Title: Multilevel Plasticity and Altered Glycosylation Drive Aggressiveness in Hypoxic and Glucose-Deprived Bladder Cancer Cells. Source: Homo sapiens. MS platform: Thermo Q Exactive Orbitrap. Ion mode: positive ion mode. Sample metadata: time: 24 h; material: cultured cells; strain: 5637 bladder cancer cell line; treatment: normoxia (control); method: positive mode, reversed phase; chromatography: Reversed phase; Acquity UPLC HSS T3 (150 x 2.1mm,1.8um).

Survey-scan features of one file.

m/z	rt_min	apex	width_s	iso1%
102.9482	0.43	6.2e4	19	-
245.2111	0.43	5.4e4	12	-
111.0395	0.44	8.5e4	25	-
170.0965	0.44	8.2e4	23	-
155.1431	0.44	6.7e4	22	-
88.1127	0.44	6.1e4	17	-
199.0129	0.47	4.8e4	6	-
139.0205	0.49	9.6e4	27	-
74.0689	0.49	5.9e4	14	-
193.9300	0.49	5.5e4	12	-
104.0428	0.49	5.1e4	14	-
136.0648	0.51	1.6e5	18	-
113.9972	0.51	1.5e5	10	-
170.1176	0.51	6.4e4	12	-
179.1432	0.51	5.7e4	19	-
169.9899	0.51	5.4e4	12	-
136.0308	0.53	1.4e5	23	-
141.9683	0.53	8.2e4	19	-
184.9856	0.53	6.9e4	12	-
102.0408	0.53	4.7e4	12	-
90.0090	0.55	1.8e5	8	-
130.9774	0.55	1.2e5	14	-
98.5158	0.55	8.3e4	14	-
143.1432	0.55	7.9e4	12	-
136.0173	0.57	1.4e5	34	-
113.9607	0.57	1.3e5	31	-
139.0207	0.57	7.3e4	12	-
195.1380	0.57	6.6e4	9	-
113.9707	0.60	1.7e5	27	-
90.0091	0.62	1.8e5	7	-
141.9530	0.62	8.8e4	9	-
105.9556	0.62	6.3e4	22	-
95.0444	0.64	2.3e5	7	-
136.0162	0.64	1.8e5	35	-
232.9230	0.64	9.1e4	5	-
130.9616	0.64	7.5e4	25	-
179.0720	0.64	5.8e4	10	-
164.0787	0.64	5.3e4	14	-
175.1119	0.64	4.8e4	10	-
215.9933	0.66	3.0e5	7	-
84.0120	0.66	2.9e5	7	-
124.0246	0.66	2.8e5	5	-
239.9664	0.66	2.7e5	8	-
201.0608	0.66	2.6e5	7	-
142.0350	0.66	2.6e5	7	-
223.9888	0.66	2.5e5	7	-
151.9497	0.66	2.5e5	7	-
74.0330	0.66	2.3e5	5	-
74.5313	0.66	2.2e5	7	-
83.0153	0.66	2.1e5	7	-
89.1079	0.66	2.1e5	7	-
168.0254	0.66	2.1e5	7	-
141.0508	0.66	1.9e5	7	-
145.0094	0.66	1.7e5	5	-
216.9507	0.66	1.7e5	7	-
165.0509	0.66	1.6e5	5	-
118.0352	0.66	1.6e5	7	-
190.9793	0.66	1.6e5	7	-
94.5460	0.66	1.5e5	5	-
221.9307	0.66	1.5e5	5	-
105.0037	0.66	1.4e5	5	-
86.9933	0.66	1.3e5	5	-
94.5473	0.66	1.1e5	5	-
254.9419	0.66	9.4e4	5	-
296.9651	0.66	8.9e4	5	-
129.1388	0.68	2.7e5	9	-
153.9485	0.68	1.6e5	7	-
112.1124	0.68	1.4e5	9	-
158.1652	0.68	1.1e5	5	-
161.1285	0.68	1.1e5	5	-
117.1026	0.68	9.2e4	40	-
136.0837	0.68	5.4e4	8	-
265.1116	0.70	3.3e5	8	-
189.1346	0.70	2.9e5	8	-
225.9147	0.73	3.3e5	4	-
110.0717	0.73	3.2e5	7	-
272.9440	0.73	3.1e5	5	-
199.1305	0.73	2.6e5	8	-
129.0525	0.73	2.5e5	8	-
236.9069	0.73	2.1e5	5	-
171.0991	0.73	1.8e5	5	-
169.0948	0.73	1.8e5	5	-
215.1254	0.73	1.1e5	5	-
143.0682	0.73	9.4e4	9	-
271.1878	0.73	9.1e4	18	-
193.1313	0.73	7.6e4	5	-
176.1163	0.73	6.9e4	7	-
185.1149	0.75	3.6e5	7	-
101.0037	0.75	3.2e5	7	-
219.0829	0.75	3.0e5	5	-
191.0767	0.75	2.3e5	5	-
191.1042	0.75	2.2e5	5	-
320.8682	0.75	2.1e5	4	-
139.0731	0.75	2.1e5	7	-
233.0210	0.75	2.0e5	5	-
257.0421	0.75	2.0e5	8	-
237.1461	0.75	2.0e5	5	-
111.0533	0.75	1.7e5	5	-
178.0587	0.75	1.7e5	7	-
183.0629	0.75	1.6e5	7	-
